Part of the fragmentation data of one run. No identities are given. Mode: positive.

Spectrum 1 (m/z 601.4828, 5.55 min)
abundant (30-100%):
214.9845, 229.0001, 247.0105, 601.4817
less abundant (5-30%):
197.0104, 198.9896, 213.0052, 232.9950, 248.9896, 281.1038

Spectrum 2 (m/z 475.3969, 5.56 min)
abundant (30-100%):
171.0129
less abundant (5-30%):
153.0025, 155.0181, 239.1115, 391.3037, 475.3971
low abundance (0-5%):
137.0076, 194.0287, 221.1009, 223.1165

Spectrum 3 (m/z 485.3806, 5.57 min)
abundant (30-100%):
185.0284, 485.3811
less abundant (5-30%):
155.0183, 167.0179, 169.0337, 171.0128, 313.2716
low abundance (0-5%):
153.0023, 183.0492, 221.1011

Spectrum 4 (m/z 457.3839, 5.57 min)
abundant (30-100%):
171.0129
less abundant (5-30%):
153.0024, 155.0180, 194.0288, 239.1115, 391.3046
low abundance (0-5%):
95.0849, 109.1005, 223.1168, 410.8498

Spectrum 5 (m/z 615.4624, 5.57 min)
abundant (30-100%):
214.9844, 229.0001, 232.9950, 247.0105
less abundant (5-30%):
213.0052, 248.9895, 281.1036, 283.0829, 599.4304, 615.4602

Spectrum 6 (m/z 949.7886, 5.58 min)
abundant (30-100%):
171.0129, 475.3969
less abundant (5-30%):
153.0024, 155.0180, 194.0287, 229.0001, 239.1115, 391.3033, 601.4827, 769.6684

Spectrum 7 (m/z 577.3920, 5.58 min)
abundant (30-100%):
240.9820, 254.9614, 254.9975, 256.9770, 268.9767, 274.9872, 325.0754, 339.0915, 409.1686, 493.2617

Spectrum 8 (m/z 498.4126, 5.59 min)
abundant (30-100%):
171.0127
less abundant (5-30%):
153.0023, 155.0179, 223.1166, 239.1113, 391.3031, 475.3966
low abundance (0-5%):
137.0074, 194.0285, 221.1008

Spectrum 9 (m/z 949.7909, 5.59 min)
abundant (30-100%):
171.0129, 475.3969
less abundant (5-30%):
153.0024, 155.0180, 223.1165, 229.0000, 239.1115, 391.3034, 601.4819, 769.6685

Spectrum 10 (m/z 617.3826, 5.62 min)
abundant (30-100%):
229.0001, 247.0105, 281.1038, 617.3832
less abundant (5-30%):
197.0104, 213.0052, 214.9842, 230.0001, 230.9972, 297.0988

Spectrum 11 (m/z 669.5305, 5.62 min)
abundant (30-100%):
171.0128, 339.2265, 507.4128, 669.5209
less abundant (5-30%):
155.0181, 229.0001, 247.0105, 633.5057, 651.5138, 653.4874

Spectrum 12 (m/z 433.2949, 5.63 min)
abundant (30-100%):
213.0052, 214.9844, 229.0002, 247.0105, 433.2948
less abundant (5-30%):
197.0105, 232.9950, 267.0882, 281.1038, 283.0831

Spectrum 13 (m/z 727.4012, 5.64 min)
abundant (30-100%):
91.0568, 105.0724, 147.1190
less abundant (5-30%):
77.0415, 93.0361, 170.1348, 225.0417, 314.9638, 330.9592, 569.2593

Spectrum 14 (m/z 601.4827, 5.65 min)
abundant (30-100%):
214.9844, 229.0001, 247.0105, 601.4818
less abundant (5-30%):
197.0103, 198.9896, 213.0051, 232.9949, 248.9894, 281.1035

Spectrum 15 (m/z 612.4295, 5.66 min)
abundant (30-100%):
229.0001, 433.2957
less abundant (5-30%):
197.0103, 213.0051, 214.9843, 247.0108, 254.9611, 267.0883, 281.1036, 283.0829

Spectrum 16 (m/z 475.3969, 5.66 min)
abundant (30-100%):
171.0129
less abundant (5-30%):
153.0024, 155.0181, 239.1116, 391.3034, 475.3968
low abundance (0-5%):
137.0072, 194.0285, 223.1167, 434.2958

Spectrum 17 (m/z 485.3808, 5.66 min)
abundant (30-100%):
185.0284, 485.3811
less abundant (5-30%):
155.0181, 167.0179, 169.0336, 171.0128
low abundance (0-5%):
153.0024, 183.0491, 221.1010, 251.1112

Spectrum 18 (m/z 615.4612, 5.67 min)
abundant (30-100%):
214.9844, 229.0001
less abundant (5-30%):
213.0052, 230.9792, 232.9950, 247.0105, 248.9896, 281.1037, 283.0827, 599.4302

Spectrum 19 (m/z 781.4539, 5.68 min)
abundant (30-100%):
91.0568, 105.0724, 147.1191
less abundant (5-30%):
77.0415, 93.0360, 133.1034, 170.1349, 217.1970, 229.0002, 765.4236

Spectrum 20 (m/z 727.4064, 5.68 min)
abundant (30-100%):
91.0568, 147.1191
less abundant (5-30%):
93.0361, 105.0724, 169.0337, 170.1349, 225.0417, 227.0210, 330.9571, 569.2599

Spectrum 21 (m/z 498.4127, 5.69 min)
abundant (30-100%):
171.0127
less abundant (5-30%):
153.0023, 155.0180, 239.1114, 391.3032, 475.3967
low abundance (0-5%):
137.0074, 194.0286, 221.1008, 223.1166

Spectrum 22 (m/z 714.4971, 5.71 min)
abundant (30-100%):
240.9455, 254.9611, 256.9768, 258.9561, 325.0391, 661.4488
less abundant (5-30%):
272.9712, 274.9871, 327.0544, 339.0542

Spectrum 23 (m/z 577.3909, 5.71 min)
abundant (30-100%):
240.9819, 254.9613, 254.9975, 256.9770, 268.9767, 325.0753, 339.0913, 409.1687
less abundant (5-30%):
274.9872, 493.2622

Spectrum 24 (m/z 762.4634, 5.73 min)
abundant (30-100%):
91.0568, 147.1191, 229.0001, 314.9643, 316.9431, 330.9589, 433.2956, 569.2600, 637.3583, 639.3380

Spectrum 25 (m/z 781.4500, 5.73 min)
abundant (30-100%):
91.0568, 105.0724, 147.1191
less abundant (5-30%):
77.0415, 93.0361, 133.1034, 170.1349, 217.1971, 229.0002, 765.4236

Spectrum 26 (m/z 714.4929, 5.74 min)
abundant (30-100%):
240.9455, 254.9612, 256.9767, 258.9562, 272.9715, 661.4489
less abundant (5-30%):
274.9873, 325.0393, 339.0546, 341.0705

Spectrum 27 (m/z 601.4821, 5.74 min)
abundant (30-100%):
213.0052, 214.9845, 229.0002, 247.0106, 601.4822
less abundant (5-30%):
197.0103, 198.9896, 232.9949, 248.9896, 281.1037

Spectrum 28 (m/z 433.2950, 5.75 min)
abundant (30-100%):
214.9846, 229.0002, 247.0107, 433.2957
less abundant (5-30%):
197.0106, 198.9895, 213.0051, 232.9951, 267.0884, 281.1037

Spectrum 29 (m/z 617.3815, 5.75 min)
abundant (30-100%):
229.0002, 247.0106, 281.1039, 617.3831
less abundant (5-30%):
197.0104, 213.0053, 214.9843, 230.0003, 230.9971, 297.0988

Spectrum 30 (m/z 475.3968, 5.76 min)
abundant (30-100%):
171.0129
less abundant (5-30%):
153.0025, 155.0181, 194.0291, 239.1114, 391.3030, 434.2988, 475.3968
low abundance (0-5%):
223.1167, 228.9999

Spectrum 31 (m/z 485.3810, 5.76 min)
abundant (30-100%):
185.0284, 485.3811
less abundant (5-30%):
155.0181, 167.0179, 169.0336, 171.0129
low abundance (0-5%):
153.0023, 183.0491, 221.1011, 251.1116

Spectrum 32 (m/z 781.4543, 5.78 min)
abundant (30-100%):
91.0568, 105.0724, 147.1191
less abundant (5-30%):
77.0415, 93.0361, 114.0727, 170.1350, 217.1970, 229.0002, 765.4237

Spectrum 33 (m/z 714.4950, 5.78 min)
abundant (30-100%):
240.9455, 254.9611, 256.9766, 258.9561, 272.9713, 661.4489
less abundant (5-30%):
274.9872, 325.0391, 327.0549, 339.0545

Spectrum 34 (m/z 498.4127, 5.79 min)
abundant (30-100%):
171.0128
less abundant (5-30%):
153.0023, 155.0180, 194.0285, 239.1114, 391.3032, 475.3967
low abundance (0-5%):
137.0074, 221.1008, 223.1166

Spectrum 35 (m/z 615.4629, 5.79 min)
abundant (30-100%):
229.0001, 247.0106
less abundant (5-30%):
197.0104, 213.0052, 214.9844, 232.9950, 281.1035, 297.0985, 599.4307, 615.4613

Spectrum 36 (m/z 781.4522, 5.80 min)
abundant (30-100%):
91.0568, 105.0724, 147.1190
less abundant (5-30%):
75.0258, 77.0414, 93.0361, 133.1035, 170.1349, 217.1970, 228.9999

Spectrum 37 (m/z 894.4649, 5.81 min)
abundant (30-100%):
91.0568, 105.0724, 147.1191, 755.3112, 825.3887
less abundant (5-30%):
75.0258, 77.0415, 93.0361, 114.0726, 841.4215

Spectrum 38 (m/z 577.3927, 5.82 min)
abundant (30-100%):
240.9820, 254.9613, 254.9976, 256.9769, 268.9768, 325.0754, 339.0915, 409.1689
less abundant (5-30%):
274.9874, 493.2617

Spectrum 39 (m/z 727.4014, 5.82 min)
abundant (30-100%):
91.0568, 105.0724, 147.1191, 225.0415
less abundant (5-30%):
77.0415, 93.0361, 161.1346, 227.0209, 314.9641, 330.9593

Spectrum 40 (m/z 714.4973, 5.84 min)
abundant (30-100%):
240.9456, 254.9612, 256.9766, 258.9562, 661.4490
less abundant (5-30%):
272.9713, 274.9872, 325.0392, 339.0547, 341.0705

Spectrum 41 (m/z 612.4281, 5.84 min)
abundant (30-100%):
229.0002, 433.2958
less abundant (5-30%):
213.0051, 214.9844, 247.0105, 255.2305, 267.0886, 281.1037, 283.0829, 283.2614

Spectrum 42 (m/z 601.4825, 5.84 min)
abundant (30-100%):
214.9845, 229.0002, 247.0107, 601.4824
less abundant (5-30%):
197.0105, 198.9897, 213.0052, 232.9950, 248.9899, 281.1035

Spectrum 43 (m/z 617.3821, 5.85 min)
abundant (30-100%):
229.0003, 247.0106, 281.1040, 617.3813
less abundant (5-30%):
197.0104, 213.0053, 214.9843, 230.0007, 230.9977, 297.0987

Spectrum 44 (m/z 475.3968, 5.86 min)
abundant (30-100%):
171.0129
less abundant (5-30%):
153.0027, 155.0182, 194.0290, 228.9999, 230.0009, 239.1118, 391.3040, 434.2981, 475.3971

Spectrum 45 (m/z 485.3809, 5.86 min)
abundant (30-100%):
185.0285, 485.3811
less abundant (5-30%):
155.0181, 167.0180, 169.0337, 171.0129
low abundance (0-5%):
153.0024, 183.0493, 221.1012, 251.1114

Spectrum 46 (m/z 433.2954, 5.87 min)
abundant (30-100%):
213.0054, 214.9845, 229.0002, 247.0106, 433.2956
less abundant (5-30%):
197.0103, 232.9951, 267.0883, 281.1038, 283.0835

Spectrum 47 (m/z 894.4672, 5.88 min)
abundant (30-100%):
91.0568, 105.0724, 147.1191, 755.3119, 825.3887
less abundant (5-30%):
75.0259, 77.0415, 93.0361, 114.0727, 841.4216

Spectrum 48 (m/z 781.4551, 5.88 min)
abundant (30-100%):
91.0568, 105.0724, 147.1191
less abundant (5-30%):
77.0415, 93.0361, 133.1035, 170.1349, 217.1971, 229.0000, 765.4241

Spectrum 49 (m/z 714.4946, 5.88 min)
abundant (30-100%):
240.9457, 254.9612, 256.9766, 258.9562, 661.4488
less abundant (5-30%):
272.9715, 274.9872, 325.0394, 339.0551, 341.0696

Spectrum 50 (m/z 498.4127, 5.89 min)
abundant (30-100%):
171.0128
less abundant (5-30%):
153.0023, 155.0180, 194.0286, 239.1114, 391.3033, 475.3967
low abundance (0-5%):
137.0074, 221.1009, 223.1167

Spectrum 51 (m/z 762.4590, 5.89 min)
abundant (30-100%):
91.0568, 147.1191, 300.9485, 314.9632, 316.9427, 330.9591, 433.2988, 569.2603, 637.3588, 639.3398

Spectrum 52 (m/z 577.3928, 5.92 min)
abundant (30-100%):
240.9820, 254.9612, 254.9974, 256.9767, 268.9768, 274.9873, 325.0754, 339.0911, 409.1688
less abundant (5-30%):
270.9925

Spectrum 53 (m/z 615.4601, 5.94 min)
abundant (30-100%):
229.0002, 247.0106
less abundant (5-30%):
197.0104, 213.0052, 214.9845, 232.9950, 281.1039, 297.0989, 599.4297, 615.4612

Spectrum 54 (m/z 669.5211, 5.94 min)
abundant (30-100%):
339.2262, 507.4128, 669.5215
less abundant (5-30%):
171.0131, 214.9845, 229.0001, 247.0107, 583.4109, 651.5095, 653.4876

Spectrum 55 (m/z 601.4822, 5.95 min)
abundant (30-100%):
214.9845, 229.0002, 247.0106, 601.4822
less abundant (5-30%):
197.0103, 198.9896, 213.0052, 232.9950, 248.9898, 281.1038

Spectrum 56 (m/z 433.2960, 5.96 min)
abundant (30-100%):
213.0052, 214.9845, 229.0002, 247.0105, 433.2957
less abundant (5-30%):
197.0103, 232.9949, 267.0886, 281.1040, 283.0833

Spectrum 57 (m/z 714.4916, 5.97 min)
abundant (30-100%):
240.9456, 254.9612, 256.9768, 258.9561, 272.9716, 661.4493
less abundant (5-30%):
274.9872, 325.0391, 327.0552, 339.0550

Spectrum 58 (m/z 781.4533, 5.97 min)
abundant (30-100%):
91.0569, 105.0724, 147.1191
less abundant (5-30%):
75.0259, 77.0415, 93.0361, 133.1035, 170.1350, 217.1970, 765.4244

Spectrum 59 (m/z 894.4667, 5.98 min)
abundant (30-100%):
91.0568, 105.0724, 147.1191, 755.3109, 825.3885
less abundant (5-30%):
75.0258, 77.0415, 93.0361, 114.0726, 841.4211

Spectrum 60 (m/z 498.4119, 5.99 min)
abundant (30-100%):
171.0129
less abundant (5-30%):
153.0024, 155.0181, 194.0287, 239.1115, 391.3034, 475.3969
low abundance (0-5%):
178.0339, 221.1012, 223.1169

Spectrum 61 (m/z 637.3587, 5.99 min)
abundant (30-100%):
300.9483, 314.9644, 316.9434, 330.9588, 385.0419, 469.1349
less abundant (5-30%):
171.0130, 302.9638, 399.0577, 555.2443

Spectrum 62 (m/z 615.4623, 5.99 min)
abundant (30-100%):
229.0002, 247.0107
less abundant (5-30%):
197.0105, 213.0053, 214.9845, 232.9953, 281.1040, 297.0989, 599.4313, 615.4615

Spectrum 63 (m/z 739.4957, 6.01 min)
abundant (30-100%):
229.0002, 433.2959
less abundant (5-30%):
171.0130, 197.0103, 213.0053, 214.9847, 247.0106, 267.0889, 281.1039, 307.2103

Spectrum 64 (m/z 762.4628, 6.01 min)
abundant (30-100%):
91.0569, 147.1190, 300.9488, 314.9644, 316.9426, 330.9600, 385.0425, 569.2602, 637.3587, 639.3386

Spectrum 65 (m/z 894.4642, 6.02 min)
abundant (30-100%):
91.0568, 105.0724, 147.1191, 755.3122, 825.3897
less abundant (5-30%):
75.0259, 77.0414, 93.0361, 114.0726, 841.4214

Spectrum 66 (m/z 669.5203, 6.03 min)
abundant (30-100%):
339.2262, 507.4128, 669.5210
less abundant (5-30%):
171.0130, 214.9844, 229.0002, 247.0103, 583.4102, 651.5107, 653.4883

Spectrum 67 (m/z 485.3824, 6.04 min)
abundant (30-100%):
185.0286, 485.3815
less abundant (5-30%):
155.0181, 167.0181, 169.0336, 171.0130
low abundance (0-5%):
153.0025, 183.0493, 221.1016, 251.1112

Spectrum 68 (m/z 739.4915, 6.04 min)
abundant (30-100%):
229.0002, 433.2957
less abundant (5-30%):
171.0129, 197.0104, 213.0052, 214.9844, 247.0108, 267.0883, 281.1036, 307.2100

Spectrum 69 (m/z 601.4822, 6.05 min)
abundant (30-100%):
213.0052, 214.9845, 229.0002, 247.0105, 601.4824
less abundant (5-30%):
197.0104, 198.9896, 232.9951, 248.9898, 281.1038

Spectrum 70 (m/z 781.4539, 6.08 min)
abundant (30-100%):
91.0569, 105.0724, 147.1191
less abundant (5-30%):
75.0258, 77.0415, 93.0361, 133.1035, 170.1350, 217.1971, 765.4220

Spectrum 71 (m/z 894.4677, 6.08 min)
abundant (30-100%):
91.0569, 105.0725, 147.1191, 755.3127, 825.3894
less abundant (5-30%):
75.0259, 77.0415, 93.0361, 114.0727, 841.4217

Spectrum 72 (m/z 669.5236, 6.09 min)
abundant (30-100%):
339.2264, 507.4130, 669.5211
less abundant (5-30%):
171.0130, 229.0001, 247.0107, 583.4101, 651.5092, 653.4888
low abundance (0-5%):
567.3800

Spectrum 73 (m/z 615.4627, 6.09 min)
abundant (30-100%):
229.0002, 247.0107
less abundant (5-30%):
197.0104, 213.0053, 214.9847, 232.9952, 281.1038, 297.0987, 599.4303, 615.4622

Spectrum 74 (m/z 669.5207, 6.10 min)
abundant (30-100%):
339.2263, 507.4129, 669.5214
less abundant (5-30%):
171.0129, 214.9844, 229.0002, 247.0108, 583.4116, 651.5095, 653.4894

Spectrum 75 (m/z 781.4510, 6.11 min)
abundant (30-100%):
91.0568, 105.0724, 147.1191
less abundant (5-30%):
75.0258, 77.0415, 93.0361, 133.1035, 170.1348, 217.1972, 765.4232

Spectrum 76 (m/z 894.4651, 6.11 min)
abundant (30-100%):
91.0569, 105.0724, 147.1191, 755.3110, 825.3888
less abundant (5-30%):
75.0259, 77.0415, 93.0361, 114.0728, 841.4218

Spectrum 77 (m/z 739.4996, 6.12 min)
abundant (30-100%):
229.0003, 433.2959
less abundant (5-30%):
171.0129, 213.0054, 214.9845, 232.9950, 247.0107, 267.0883, 281.1038, 307.2101

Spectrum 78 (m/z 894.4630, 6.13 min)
abundant (30-100%):
91.0568, 105.0724, 147.1190, 755.3109, 825.3891
less abundant (5-30%):
75.0258, 77.0415, 93.0361, 114.0727, 841.4219

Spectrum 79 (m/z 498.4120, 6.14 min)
abundant (30-100%):
171.0130
less abundant (5-30%):
153.0024, 155.0181, 194.0287, 239.1116, 391.3036, 475.3972
low abundance (0-5%):
221.1011, 223.1167, 407.2972

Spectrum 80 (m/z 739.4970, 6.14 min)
abundant (30-100%):
229.0002, 433.2958
less abundant (5-30%):
171.0129, 213.0053, 214.9846, 247.0108, 267.0884, 281.1039, 283.0826, 307.2101

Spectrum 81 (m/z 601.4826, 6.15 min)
abundant (30-100%):
214.9844, 229.0001, 247.0105, 601.4820
less abundant (5-30%):
197.0103, 198.9896, 213.0052, 232.9950, 267.0882, 281.1036

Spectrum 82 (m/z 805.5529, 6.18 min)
abundant (30-100%):
300.9486, 314.9643, 316.9433, 330.9589
less abundant (5-30%):
302.9641, 316.9798, 334.9539, 385.0421, 399.0586, 737.4517

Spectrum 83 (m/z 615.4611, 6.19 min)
abundant (30-100%):
229.0001, 247.0105
less abundant (5-30%):
197.0104, 213.0052, 214.9846, 232.9952, 281.1037, 297.0986, 599.4316, 615.4619

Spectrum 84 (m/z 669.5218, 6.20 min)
abundant (30-100%):
339.2263, 507.4128, 669.5211
less abundant (5-30%):
214.9847, 229.0002, 247.0104, 583.4093, 651.5091, 653.4886
low abundance (0-5%):
415.2241

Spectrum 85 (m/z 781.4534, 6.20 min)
abundant (30-100%):
91.0568, 105.0724, 147.1190
less abundant (5-30%):
75.0258, 77.0415, 93.0361, 114.0726, 133.1034, 170.1349, 217.1970

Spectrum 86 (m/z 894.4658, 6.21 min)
abundant (30-100%):
91.0569, 105.0724, 147.1191, 825.3902
less abundant (5-30%):
75.0259, 77.0414, 93.0362, 114.0726, 755.3115, 841.4200

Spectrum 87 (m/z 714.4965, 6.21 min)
abundant (30-100%):
240.9456, 254.9612, 256.9764, 258.9561, 661.4489
less abundant (5-30%):
272.9709, 274.9872, 325.0388, 327.0539, 339.0544

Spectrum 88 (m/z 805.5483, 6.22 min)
abundant (30-100%):
300.9484, 314.9637, 316.9434, 330.9588
less abundant (5-30%):
91.0569, 302.9641, 316.9797, 334.9545, 385.0410, 399.0566

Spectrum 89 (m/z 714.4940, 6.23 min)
abundant (30-100%):
240.9457, 254.9613, 256.9768, 258.9561, 272.9714, 274.9872, 661.4489
less abundant (5-30%):
325.0389, 327.0549, 339.0552

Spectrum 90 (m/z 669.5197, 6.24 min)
abundant (30-100%):
339.2261, 507.4127, 669.5204
less abundant (5-30%):
214.9843, 229.0002, 247.0105, 583.4100, 651.5103, 653.4873
low abundance (0-5%):
567.3788

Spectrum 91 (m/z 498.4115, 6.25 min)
abundant (30-100%):
171.0129, 475.3967
less abundant (5-30%):
153.0025, 155.0181, 194.0289, 223.1165, 239.1115, 391.3034
low abundance (0-5%):
178.0337, 407.2981

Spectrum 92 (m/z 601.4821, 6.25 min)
abundant (30-100%):
214.9844, 229.0001, 247.0105, 601.4822
less abundant (5-30%):
197.0103, 198.9896, 213.0052, 232.9949, 248.9897, 281.1038

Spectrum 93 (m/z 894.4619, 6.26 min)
abundant (30-100%):
91.0568, 105.0724, 147.1191, 755.3115, 825.3895
less abundant (5-30%):
75.0259, 77.0415, 93.0361, 114.0727, 841.4221

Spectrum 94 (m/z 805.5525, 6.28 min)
abundant (30-100%):
300.9486, 314.9639, 316.9433, 330.9589, 385.0419
less abundant (5-30%):
268.9770, 302.9641, 316.9798, 334.9541, 387.0583

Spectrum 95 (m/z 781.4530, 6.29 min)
abundant (30-100%):
91.0569, 105.0724, 147.1191
less abundant (5-30%):
75.0259, 77.0415, 93.0361, 133.1035, 170.1349, 217.1971, 765.4221

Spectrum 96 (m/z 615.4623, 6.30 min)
abundant (30-100%):
229.0002, 247.0106
less abundant (5-30%):
197.0103, 213.0052, 214.9846, 232.9951, 281.1039, 297.0988, 599.4310, 615.4610

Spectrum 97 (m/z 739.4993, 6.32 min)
abundant (30-100%):
229.0002, 433.2958
less abundant (5-30%):
213.0053, 214.9846, 232.9951, 247.0107, 267.0886, 281.1040, 283.0832, 307.2102

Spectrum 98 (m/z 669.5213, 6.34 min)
abundant (30-100%):
339.2263, 507.4129, 669.5203
less abundant (5-30%):
214.9847, 229.0004, 567.3788, 583.4110, 651.5099, 653.4881
low abundance (0-5%):
247.0104

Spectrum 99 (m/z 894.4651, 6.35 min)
abundant (30-100%):
91.0568, 105.0724, 147.1190, 755.3113, 825.3882
less abundant (5-30%):
75.0258, 77.0414, 93.0361, 114.0727, 841.4216

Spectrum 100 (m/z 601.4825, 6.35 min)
abundant (30-100%):
214.9844, 229.0001, 247.0105, 601.4822
less abundant (5-30%):
197.0103, 198.9896, 213.0051, 232.9949, 267.0881, 281.1037

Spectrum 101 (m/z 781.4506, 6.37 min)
abundant (30-100%):
91.0568, 105.0724, 147.1190
less abundant (5-30%):
77.0415, 93.0362, 133.1035, 170.1350, 217.1971, 229.0003, 765.4233

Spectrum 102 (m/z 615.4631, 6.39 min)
abundant (30-100%):
229.0001, 247.0106
less abundant (5-30%):
197.0103, 213.0052, 214.9846, 232.9948, 281.1039, 297.0986, 599.4299, 615.4609

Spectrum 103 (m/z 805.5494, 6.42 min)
abundant (30-100%):
300.9483, 314.9639, 316.9432, 330.9587
less abundant (5-30%):
302.9641, 316.9797, 334.9537, 385.0417, 399.0570, 401.0290

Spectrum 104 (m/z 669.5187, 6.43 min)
abundant (30-100%):
339.2264, 507.4129, 669.5197
less abundant (5-30%):
214.9848, 229.0002, 283.2618, 311.2933, 583.4110, 651.5105, 653.4878

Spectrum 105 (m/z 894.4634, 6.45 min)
abundant (30-100%):
91.0568, 105.0724, 147.1191, 755.3113, 825.3885
less abundant (5-30%):
75.0257, 77.0414, 93.0361, 170.1346, 841.4263

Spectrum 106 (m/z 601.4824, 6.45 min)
abundant (30-100%):
214.9844, 229.0001, 247.0105, 601.4821
less abundant (5-30%):
197.0103, 198.9896, 213.0052, 232.9949, 248.9897, 281.1037

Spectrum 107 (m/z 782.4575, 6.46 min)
abundant (30-100%):
91.0568, 105.0724, 147.1190
less abundant (5-30%):
77.0415, 93.0360, 148.1215, 217.1967, 228.9997, 603.4822, 766.4252

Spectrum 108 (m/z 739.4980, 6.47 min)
abundant (30-100%):
229.0002, 433.2957
less abundant (5-30%):
171.0129, 213.0051, 214.9845, 232.9951, 247.0103, 267.0884, 281.1038, 307.2104

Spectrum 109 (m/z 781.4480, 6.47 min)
abundant (30-100%):
91.0568, 105.0724, 147.1190, 229.0001
less abundant (5-30%):
77.0414, 93.0361, 170.1348, 217.1972, 555.2074, 602.4847

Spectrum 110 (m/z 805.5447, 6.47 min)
abundant (30-100%):
300.9485, 314.9641, 316.9434, 330.9587
less abundant (5-30%):
302.9644, 316.9795, 334.9536, 385.0419, 399.0563, 737.4482

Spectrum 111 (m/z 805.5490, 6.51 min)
abundant (30-100%):
300.9485, 314.9640, 316.9432, 330.9585
less abundant (5-30%):
302.9639, 316.9794, 334.9539, 385.0413, 399.0573, 469.1350

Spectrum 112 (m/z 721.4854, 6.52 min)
abundant (30-100%):
91.0568, 147.1190
less abundant (5-30%):
77.0415, 93.0361, 105.0723, 114.0727, 133.1035, 170.1349, 217.1970, 231.2123

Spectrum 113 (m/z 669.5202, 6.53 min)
abundant (30-100%):
339.2262, 507.4127, 669.5198
less abundant (5-30%):
229.0001, 583.4100, 651.5093, 653.4889
low abundance (0-5%):
214.9846, 283.2617, 415.2245

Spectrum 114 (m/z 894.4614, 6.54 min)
abundant (30-100%):
91.0568, 105.0724, 147.1190, 825.3882
less abundant (5-30%):
75.0258, 77.0414, 93.0362, 114.0727, 755.3116, 841.4243

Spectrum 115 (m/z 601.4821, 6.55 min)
abundant (30-100%):
213.0051, 214.9843, 229.0000, 601.4820
less abundant (5-30%):
197.0103, 198.9895, 232.9949, 247.0104, 267.0880, 281.1036

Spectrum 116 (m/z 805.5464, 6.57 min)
abundant (30-100%):
300.9487, 314.9640, 316.9432, 330.9588
less abundant (5-30%):
91.0569, 302.9634, 316.9796, 334.9543, 385.0418, 399.0569

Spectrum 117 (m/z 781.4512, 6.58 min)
abundant (30-100%):
91.0568, 105.0724, 147.1190, 229.0001
less abundant (5-30%):
77.0414, 93.0361, 133.1034, 170.1348, 555.2073, 602.4851

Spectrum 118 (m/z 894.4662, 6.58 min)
abundant (30-100%):
91.0568, 105.0724, 147.1190, 825.3891
less abundant (5-30%):
75.0258, 77.0415, 93.0361, 114.0727, 755.3109, 841.4247

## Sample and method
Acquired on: Q Exactive
Run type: blank
Data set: Bacterized roots 3 (missing samples)
Keywords: roots, non-targeted metabolomics, roote-microbe-interaction
Accession: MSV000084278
